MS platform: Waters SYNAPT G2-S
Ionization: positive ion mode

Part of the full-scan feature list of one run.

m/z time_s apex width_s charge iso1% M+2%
547.104 59 2.9e3 3 1 37 -
515.209 59 1.8e3 4 - - -
261.053 59 1.6e3 5 - - -
199.056 59 1.3e3 3 - - -
211.107 59 1.2e3 23 - - -
212.052 59 1.2e3 5 - - -
171.063 59 9.4e2 4 - - -
200.933 59 8.0e2 8 - - -
207.112 59 7.6e2 5 - - -
266.069 59 6.5e2 9 - - -
305.119 59 5.2e2 4 - - -
369.040 59 5.2e2 14 - - -
188.106 59 4.8e2 8 - - -
194.045 59 4.7e2 6 - - -
276.088 59 4.4e2 4 - - -
288.106 59 4.2e2 7 - - -
122.060 60 5.7e3 4 - - -
202.017 60 5.6e3 3 - - -
442.096 60 5.1e3 3 - - -
303.112 60 4.0e3 3 - - -
185.092 60 3.9e3 4 - - -
215.138 60 3.3e3 3 - - -
357.920 60 3.0e3 3 - - -
319.965 60 3.0e3 3 - - -
359.038 60 2.9e3 4 - - -
167.081 60 2.9e3 4 - - -
343.063 60 2.4e3 4 - - -
341.947 60 2.0e3 4 - - -
149.071 60 1.8e3 4 - - -
311.134 60 1.5e3 4 - - -
270.095 60 1.3e3 4 - - -
196.058 60 1.2e3 4 - - -
389.165 60 1.2e3 6 - - -
166.072 60 1.0e3 5 - - -
332.131 60 9.1e2 4 - - -
202.053 60 9.0e2 4 - - -
488.197 60 6.4e2 5 - - -
375.021 60 6.2e2 4 - - -
145.106 60 4.5e2 6 - - -
429.079 61 7.1e3 3 - - -
413.104 61 5.7e3 3 - - -
126.091 61 5.3e3 6 - - -
225.123 61 4.3e3 5 - - -
223.144 61 4.1e3 3 - - -
305.089 61 3.7e3 7 - - -
259.165 61 3.1e3 3 - - -
249.123 61 3.0e3 3 - - -
104.070 61 2.2e3 9 - - -
244.154 61 1.9e3 3 - - -
179.118 61 1.2e3 6 - - -
348.051 61 1.2e3 7 - - -
332.077 61 1.2e3 7 - - -
176.128 61 1.2e3 4 - - -
110.096 61 6.9e2 3 - - -
128.107 61 6.7e2 6 - - -
314.066 61 6.6e2 9 - - -
225.084 61 6.1e2 9 - - -
267.675 61 5.7e2 5 - - -
146.060 62 4.9e3 3 - - -
237.087 62 2.7e3 5 - - -
298.091 62 2.5e3 5 - - -
402.142 62 2.5e3 5 - - -
210.076 62 2.4e3 4 - - -
311.123 62 1.9e3 7 - - -
289.115 62 1.8e3 4 - - -
185.042 62 1.6e3 8 - - -
282.134 62 1.4e3 7 - - -
297.108 62 1.2e3 5 - - -
300.143 62 9.4e2 4 - - -
267.587 62 9.0e2 5 - - -
267.667 62 7.7e2 4 - - -
363.064 62 7.4e2 6 - - -
347.094 62 3.8e2 12 - - -
150.055 63 8.1e3 4 - - -
151.061 63 3.9e3 3 - - -
134.027 63 2.2e3 6 - - -
287.073 63 1.7e3 4 - - -
176.037 63 1.6e3 3 - - -
286.092 63 1.6e3 4 - - -
140.034 63 9.0e2 5 - - -
121.065 63 8.9e2 6 - - -
137.059 63 8.9e2 3 - - -
303.046 63 7.3e2 6 - - -
364.041 63 7.3e2 5 - - -
472.202 63 5.7e2 6 - - -
289.047 63 3.8e2 7 - - -
186.076 64 3.6e3 5 - - -
616.256 64 2.5e3 7 - - -
170.092 64 2.3e3 5 - - -
144.065 64 2.1e3 5 - - -
215.102 64 1.7e3 5 - - -
227.052 64 7.4e2 5 - - -
214.120 64 6.0e2 6 - - -
260.112 64 5.5e2 8 - - -
341.144 64 4.8e2 5 - - -
283.128 64 4.4e2 6 - - -
174.055 65 3.2e3 4 - - -
190.016 65 2.4e3 4 - - -
132.102 65 2.4e3 7 - - -
150.103 65 1.1e3 5 - - -
168.065 67 4.5e3 5 - - -
127.039 67 4.5e3 5 - - -
108.044 67 4.3e3 6 - - -
110.060 67 3.3e3 7 - - -
158.081 67 3.1e3 5 - - -
422.195 67 2.7e3 5 - - -
152.070 67 1.6e3 5 - - -
122.024 67 1.6e3 6 - - -
310.174 67 1.3e3 4 - - -
143.034 67 9.3e2 5 - - -
407.114 67 7.9e2 10 - - -
207.075 67 7.6e2 11 - - -
259.129 67 7.6e2 9 - - -
195.076 68 5.2e3 5 - - -
100.076 68 2.2e3 14 - - -
244.129 68 2.1e3 5 - - -
125.071 68 1.5e3 5 - - -
135.055 68 1.1e3 5 - - -
250.074 68 1.1e3 4 - - -
456.711 68 9.7e2 5 2 52 -
134.060 68 9.7e2 5 - - -
508.734 68 8.6e2 5 - - -
283.138 68 8.4e2 8 - - -
231.080 68 5.7e2 8 - - -
432.091 68 5.4e2 8 - - -
145.049 69 6.9e3 4 - - -
233.113 69 6.1e3 3 - - -
126.055 69 3.8e3 4 - - -
187.107 69 3.8e3 4 - - -
114.066 69 3.1e3 6 - - -
398.048 69 2.7e3 3 - - -
375.113 69 2.1e3 3 - - -
382.074 69 1.9e3 3 - - -
167.031 69 1.7e3 5 - - -
210.075 69 1.5e3 5 - - -
143.081 69 1.4e3 5 - - -
261.098 69 1.4e3 3 - - -
492.253 69 1.3e3 5 2 71 -
208.100 69 1.2e3 4 - - -
321.081 69 1.2e3 5 - - -
514.081 69 7.9e2 9 - - -
257.149 69 6.5e2 8 - - -
199.021 69 6.3e2 12 - - -
146.081 69 5.8e2 6 - - -
249.872 69 5.3e2 16 - - -
269.160 69 5.0e2 11 - - -
255.073 70 7.0e3 3 1 12 -
127.123 70 2.6e3 4 - - -
453.078 70 2.1e3 3 - - -
198.124 70 1.9e3 5 - - -
301.085 70 1.9e3 4 - - -
212.053 70 1.7e3 5 - - -
221.081 70 1.6e3 3 - - -
251.103 70 1.2e3 8 - - -
204.122 70 9.2e2 6 - - -
449.716 70 7.2e2 4 - - -
316.102 70 6.9e2 11 - - -
203.048 70 4.8e2 11 - - -
243.134 70 4.2e2 10 - - -
217.118 71 7.8e3 3 - - -
215.139 71 6.6e3 4 - - -
148.039 71 5.3e3 4 - - -
199.107 71 5.3e3 4 - - -
157.097 71 5.2e3 4 - - -
175.108 71 4.5e3 4 - - -
382.149 71 3.5e3 6 1 27 -
200.103 71 3.5e3 5 - - -
115.087 71 3.2e3 3 - - -
193.100 71 3.1e3 4 - - -
258.133 71 2.6e3 8 1 23 -
146.060 71 2.0e3 3 - - -
158.117 71 1.9e3 8 - - -
230.139 71 1.9e3 7 - - -
242.113 71 1.7e3 5 - - -
228.087 71 1.6e3 4 - - -
302.066 71 1.6e3 5 - - -
171.113 71 1.2e3 4 - - -
342.118 71 1.2e3 3 - - -
318.040 71 1.1e3 5 - - -
229.066 71 9.5e2 5 - - -
119.016 71 9.3e2 6 - - -
230.077 71 9.2e2 7 - - -
231.143 71 5.7e2 9 - - -
160.097 72 8.4e3 5 - - -
198.075 72 8.0e3 4 - - -
182.079 72 6.2e3 4 - - -
347.155 72 2.7e3 5 - - -
483.120 72 1.7e3 6 - - -
124.075 72 1.3e3 5 - - -
302.135 72 1.2e3 11 - - -
206.117 72 1.2e3 4 - - -
501.229 72 9.4e2 4 - - -
183.078 72 9.0e2 3 - - -
284.124 72 7.9e2 5 - - -
253.082 72 7.1e2 8 - - -
209.128 73 5.9e3 3 - - -
170.045 73 3.4e3 4 - - -
169.061 73 3.3e3 6 - - -
205.053 73 3.3e3 3 - - -
147.046 73 3.2e3 4 - - -
313.150 73 3.2e3 5 - - -
222.079 73 3.1e3 3 - - -
353.084 73 2.7e3 3 - - -
219.079 73 2.1e3 6 - - -
171.077 73 2.0e3 5 - - -
166.086 73 1.9e3 4 - - -
137.060 73 1.8e3 4 - - -
294.154 73 1.8e3 14 - - -
156.113 73 1.8e3 5 - - -
198.087 73 1.3e3 3 - - -
235.108 73 1.2e3 3 - - -
114.055 73 1.0e3 15 - - -
185.129 73 9.7e2 7 - - -
288.101 73 8.2e2 5 - - -
278.066 73 3.9e2 12 - - -
230.113 74 4.3e3 4 - - -
237.123 74 4.2e3 6 - - -
289.048 74 3.9e3 4 - - -
343.161 74 3.8e3 4 1 19 -
243.043 74 3.2e3 4 - - -
307.059 74 3.1e3 4 - - -
240.085 74 1.6e3 5 - - -
271.038 74 1.5e3 6 - - -
186.021 74 1.3e3 7 - - -
214.017 74 1.3e3 5 - - -
243.080 74 1.1e3 3 - - -
529.222 74 8.0e2 4 - - -
295.161 74 6.7e2 7 - - -
260.056 74 6.0e2 7 - - -
388.205 74 5.7e2 5 - - -
303.072 74 5.7e2 6 - - -
173.092 75 8.0e3 5 - - -
254.110 75 6.7e3 6 - - -
175.086 75 6.4e3 3 - - -
127.086 75 6.2e3 3 - - -
232.129 75 6.1e3 6 - - -
240.035 75 6.1e3 3 - - -
184.108 75 4.4e3 4 - - -
301.139 75 4.1e3 4 - - -
315.064 75 3.5e3 4 - - -
151.087 75 2.2e3 5 - - -
159.065 75 2.1e3 3 - - -
477.740 75 1.1e3 4 - - -
174.021 75 9.3e2 6 - - -
389.166 75 9.1e2 10 - - -
339.119 75 9.0e2 3 - - -
277.991 75 6.5e2 4 - - -
304.102 75 6.3e2 6 - - -
210.149 75 5.4e2 4 - - -
422.247 75 5.3e2 6 - - -
186.055 75 4.1e2 8 - - -
212.103 76 6.1e3 4 - - -
122.025 76 5.9e3 4 - - -
260.149 76 5.2e3 3 - - -
159.092 76 2.4e3 4 - - -
255.144 76 2.3e3 4 - - -
265.154 76 2.0e3 5 - - -
600.262 76 1.9e3 9 - - -
262.017 76 1.7e3 7 - - -
166.098 76 1.4e3 3 - - -
320.145 76 5.8e2 5 - - -
438.196 77 3.8e3 4 1 23 -
168.065 77 3.5e3 5 - - -
149.071 77 2.5e3 4 - - -
456.206 77 1.9e3 7 - - -
333.113 77 1.3e3 7 - - -
269.114 77 7.1e2 3 - - -
226.068 78 8.3e3 3 - - -
162.022 78 5.7e3 5 - - -
414.197 78 1.9e3 5 - - -
261.055 78 1.1e3 15 - - -
339.068 78 9.6e2 4 - - -
219.043 78 8.1e2 7 - - -
123.055 78 7.6e2 9 - - -
162.055 79 8.4e3 3 1 15 -
136.076 79 6.4e3 4 - - -
195.076 79 4.1e3 4 - - -
134.060 79 4.0e3 4 - - -
180.066 79 3.0e3 7 - - -
228.086 79 1.6e3 9 - - -
167.118 79 1.5e3 8 - - -
425.203 79 1.5e3 7 - - -
326.133 79 1.4e3 6 - - -
412.125 79 7.6e2 4 - - -
198.076 80 8.2e3 5 - - -
265.085 80 7.0e3 5 - - -
187.108 80 5.3e3 5 - - -
161.071 80 4.7e3 7 - - -
160.076 80 4.3e3 5 - - -
322.106 80 4.1e3 3 - - -
132.011 80 4.1e3 5 - - -
160.096 80 2.9e3 5 - - -
244.128 80 2.6e3 3 - - -
312.115 80 1.9e3 4 - - -
241.082 80 1.7e3 5 - - -
219.078 80 1.6e3 8 - - -
316.139 80 1.5e3 3 - - -
362.148 80 1.2e3 9 - - -
514.734 80 1.1e3 4 - - -
315.166 80 8.3e2 12 - - -
258.109 80 7.8e2 5 - - -
264.090 80 4.3e2 10 - - -
174.148 81 6.0e3 5 - - -
175.108 81 4.2e3 5 - - -
296.160 81 4.2e3 5 - - -
240.035 81 2.8e3 6 - - -
176.037 81 2.5e3 4 - - -
399.125 81 2.4e3 7 - - -
167.070 81 2.4e3 7 - - -
147.044 81 1.7e3 5 - - -
299.159 81 1.6e3 4 - - -
179.070 81 1.4e3 6 - - -
327.165 81 1.3e3 12 - - -
217.064 81 7.1e2 14 - - -
252.088 81 6.9e2 5 - - -
210.076 83 7.5e3 5 - - -
584.266 83 7.3e3 4 - - -
167.081 83 5.2e3 6 - - -
217.190 83 4.7e3 6 - - -
211.107 83 4.4e3 8 - - -
195.112 83 4.0e3 5 - - -
286.176 83 3.1e3 6 - - -
139.086 83 3.0e3 8 - - -
185.092 83 2.9e3 5 - - -
130.086 83 2.9e3 5 - - -
310.175 83 2.8e3 9 - - -
152.070 83 2.1e3 8 - - -
171.113 83 1.6e3 10 - - -
191.081 83 1.6e3 12 - - -
109.028 83 1.4e3 6 - - -
315.159 83 1.3e3 7 - - -
125.071 83 1.2e3 9 - - -
148.076 83 1.2e3 10 - - -
247.075 83 1.1e3 10 - - -
329.145 83 1.1e3 14 - - -
176.071 83 8.4e2 7 - - -
240.135 83 7.0e2 10 - - -
287.123 83 6.8e2 13 - - -
194.117 83 5.8e2 11 - - -
162.091 83 5.7e2 11 - - -
282.145 84 6.9e3 6 - - -
196.097 84 6.6e3 5 - - -
272.112 84 4.5e3 6 - - -
136.039 84 4.4e3 7 - - -
178.086 84 3.9e3 5 - - -
174.091 84 3.4e3 7 - - -
198.112 84 3.4e3 5 - - -
124.076 84 3.0e3 5 - - -
382.112 84 2.9e3 3 - - -
216.086 84 2.8e3 6 - - -
168.102 84 2.2e3 5 - - -
304.149 84 1.6e3 6 - - -
214.118 84 1.4e3 5 - - -
270.095 84 1.4e3 10 - - -
284.110 84 1.3e3 5 - - -
177.066 84 1.1e3 8 - - -
240.122 84 8.4e2 8 - - -
210.112 85 8.1e3 4 - - -
162.022 85 7.4e3 3 - - -
230.102 85 6.4e3 9 - - -
598.281 85 6.2e3 5 - - -
268.165 85 5.6e3 4 - - -
511.250 85 5.6e3 8 - - -
251.101 85 4.2e3 7 - - -
289.049 85 2.6e3 7 - - -
198.123 85 2.2e3 8 - - -
284.159 85 2.0e3 9 - - -
190.053 85 1.7e3 9 - - -
286.139 85 1.0e3 8 - - -
174.057 85 7.5e2 8 - - -
163.087 86 7.7e3 4 - - -
149.021 86 7.0e3 5 - - -
194.067 86 6.8e3 9 - - -
250.093 86 5.6e3 3 - - -
212.091 86 4.5e3 9 - - -
213.087 86 4.4e3 4 - - -
150.057 86 4.3e3 4 - - -
122.060 86 4.3e3 5 - - -
553.260 86 4.1e3 4 - - -
215.139 86 3.1e3 9 - - -
266.125 86 2.3e3 8 - - -
315.100 86 1.7e3 8 - - -
351.120 86 1.5e3 7 - - -
156.079 86 9.8e2 8 - - -
269.112 86 9.3e2 10 - - -
361.171 86 8.0e2 9 - - -
308.113 86 5.2e2 7 - - -
171.065 87 8.2e3 3 - - -
160.042 87 7.8e3 4 - - -
189.123 87 7.5e3 4 - - -
311.073 87 6.9e3 5 - - -
311.127 87 6.7e3 5 - - -
290.150 87 6.3e3 6 - - -
182.081 87 4.7e3 9 - - -
180.102 87 4.4e3 5 - - -
296.160 87 3.8e3 5 - - -
204.069 87 3.7e3 3 - - -
114.066 87 2.2e3 21 - - -
245.096 87 1.8e3 4 - - -
294.181 87 1.7e3 8 - - -
